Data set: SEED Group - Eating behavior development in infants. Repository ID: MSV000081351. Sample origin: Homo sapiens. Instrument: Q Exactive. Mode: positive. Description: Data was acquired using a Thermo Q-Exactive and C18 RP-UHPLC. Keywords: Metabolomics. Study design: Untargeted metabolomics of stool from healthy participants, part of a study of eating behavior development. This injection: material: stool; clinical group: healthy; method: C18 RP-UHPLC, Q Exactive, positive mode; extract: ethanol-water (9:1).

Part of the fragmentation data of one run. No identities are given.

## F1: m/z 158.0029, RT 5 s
55.9349 / 6, 78.9972 / 12, 97.0076 / 42, 106.9919 / 52, 125.0025 / 100, 128.9507 / 8, 135.9454 / 4, 146.9613 / 4.

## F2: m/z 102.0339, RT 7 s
56.9653 / 100, 60.0448 / 3, 70.0129 / 12, 78.9972 / 3, 79.0181 / 63, 84.9598 / 22, 88.0232 / 23, 97.0076 / 19.

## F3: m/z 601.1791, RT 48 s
56.9655 / 5, 157.0177 / 4, 175.0277 / 4, 182.9963 / 13, 193.0173 / 48, 201.0070 / 70, 211.0280 / 32, 219.0178 / 27, 221.0126 / 5, 239.0230 / 24, 257.0332 / 29, 291.0172 / 3, 299.0432 / 5, 301.0377 / 21, 309.0276 / 28, 319.0490 / 21, 327.0383 / 18, 329.0329 / 10, 337.0597 / 5, 347.0442 / 100, 348.0479 / 9, 355.0699 / 6, 365.0547 / 34, 411.0978 / 4.

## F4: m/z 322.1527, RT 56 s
277.0947 / 4, 303.1409 / 100, 304.1442 / 29, 322.1568 / 17.

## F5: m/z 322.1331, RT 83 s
125.0055 / 4, 138.0913 / 5, 163.0278 / 4, 176.0487 / 4, 207.0540 / 5, 233.0695 / 4, 277.0945 / 4, 303.1407 / 100, 304.1441 / 25, 322.1342 / 12.

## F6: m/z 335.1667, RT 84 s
163.0278 / 5, 177.0432 / 6, 207.0540 / 7, 221.0697 / 4, 233.0695 / 19, 251.0799 / 11, 277.0945 / 5, 303.1407 / 100, 304.1443 / 7, 335.1673 / 66.

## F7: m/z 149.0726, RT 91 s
56.9653 / 6, 60.0032 / 4, 69.0450 / 4, 77.0222 / 18, 81.0336 / 3, 84.9598 / 6, 88.9526 / 3, 94.0413 / 100, 95.0445 / 5, 95.0493 / 3, 105.0334 / 5, 122.0192 / 7, 125.0056 / 7, 129.0480 / 22, 144.0590 / 12.

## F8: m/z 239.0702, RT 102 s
56.9652 / 8, 83.9757 / 20, 84.9598 / 5, 89.0597 / 73, 101.9861 / 5, 133.0858 / 28, 140.0381 / 6, 142.0540 / 6, 158.0488 / 8, 160.0645 / 16, 172.0644 / 11, 190.0749 / 52, 198.0426 / 3, 208.0856 / 13, 216.0544 / 72, 234.0648 / 100, 235.0678 / 4.

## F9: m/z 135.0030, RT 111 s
56.0500 / 4, 56.9653 / 37, 57.0340 / 9, 66.0467 / 3, 74.0603 / 4, 79.0181 / 4, 84.9598 / 100, 88.0758 / 3, 90.0149 / 4, 92.9497 / 5, 94.0414 / 28, 97.0228 / 10, 97.9913 / 4, 102.0149 / 6, 102.9703 / 23, 106.0864 / 3, 109.0284 / 3, 111.0203 / 14, 113.9637 / 4, 116.0706 / 3, 120.0256 / 4, 120.0444 / 6, 120.9809 / 11, 128.9858 / 6, 131.0638 / 11, 133.0169 / 4.

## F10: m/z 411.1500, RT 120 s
88.0216 / 8, 95.0491 / 4, 111.0441 / 4, 125.0056 / 9, 135.0555 / 4, 138.0914 / 5, 153.0480 / 4, 163.0281 / 7, 163.0500 / 5, 181.0424 / 6, 181.0605 / 4, 189.0432 / 7, 197.0557 / 9, 207.0540 / 16, 210.0999 / 7, 222.0874 / 17, 233.0696 / 23, 238.0647 / 6, 240.0977 / 4, 251.0800 / 11, 256.0748 / 7, 259.0848 / 4, 277.0955 / 17, 321.1219 / 16, 365.1486 / 100, 366.1523 / 8.

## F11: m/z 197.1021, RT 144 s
89.0598 / 14, 94.0414 / 12, 95.0492 / 4, 103.0240 / 6, 109.0498 / 6, 125.0057 / 6, 131.0628 / 33, 144.0706 / 11, 147.0502 / 12, 153.0761 / 24, 156.9745 / 8, 161.0648 / 7, 165.0606 / 4, 166.0847 / 4, 173.0656 / 3, 174.9850 / 100, 175.0893 / 43, 176.0885 / 4, 179.9900 / 5, 191.0765 / 14, 197.1019 / 40.

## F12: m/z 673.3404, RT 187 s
70.0654 / 2, 138.0546 / 1, 163.0282 / 1, 189.0423 / 1, 230.1136 / 2, 233.0697 / 1, 275.1108 / 1, 337.1689 / 7, 357.1667 / 1, 485.3049 / 3, 486.3117 / 1, 614.3452 / 1, 624.1941 / 1, 673.3422 / 100.

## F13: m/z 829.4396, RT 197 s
89.0596 / 12, 133.0862 / 3, 296.8960 / 2, 308.1816 / 2, 829.4415 / 100.

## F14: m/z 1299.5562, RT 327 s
81.0337 / 5, 297.1228 / 100, 298.1261 / 5, 299.1386 / 86, 300.1407 / 5, 431.1825 / 11, 583.2558 / 41, 584.2573 / 5.

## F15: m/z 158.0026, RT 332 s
78.9971 / 8, 97.0076 / 41, 106.9919 / 41, 112.1120 / 5, 125.0025 / 100.

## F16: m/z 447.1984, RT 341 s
249.1849 / 5, 365.1439 / 9, 383.1562 / 14, 392.1616 / 11, 392.6625 / 4, 401.1671 / 90, 401.6691 / 6, 402.1697 / 7, 419.1774 / 100, 420.1810 / 8, 437.1878 / 11, 442.1936 / 4.

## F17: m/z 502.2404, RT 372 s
379.1590 / 6, 397.1714 / 15, 415.1824 / 100, 416.1859 / 8, 433.1928 / 50, 434.1964 / 4, 438.1980 / 4, 451.2037 / 4.

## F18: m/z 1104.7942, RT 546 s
57.0704 / 4, 71.0859 / 3, 89.0596 / 4, 95.0857 / 4, 199.1692 / 23, 227.2007 / 100, 228.2036 / 5, 255.2319 / 20.
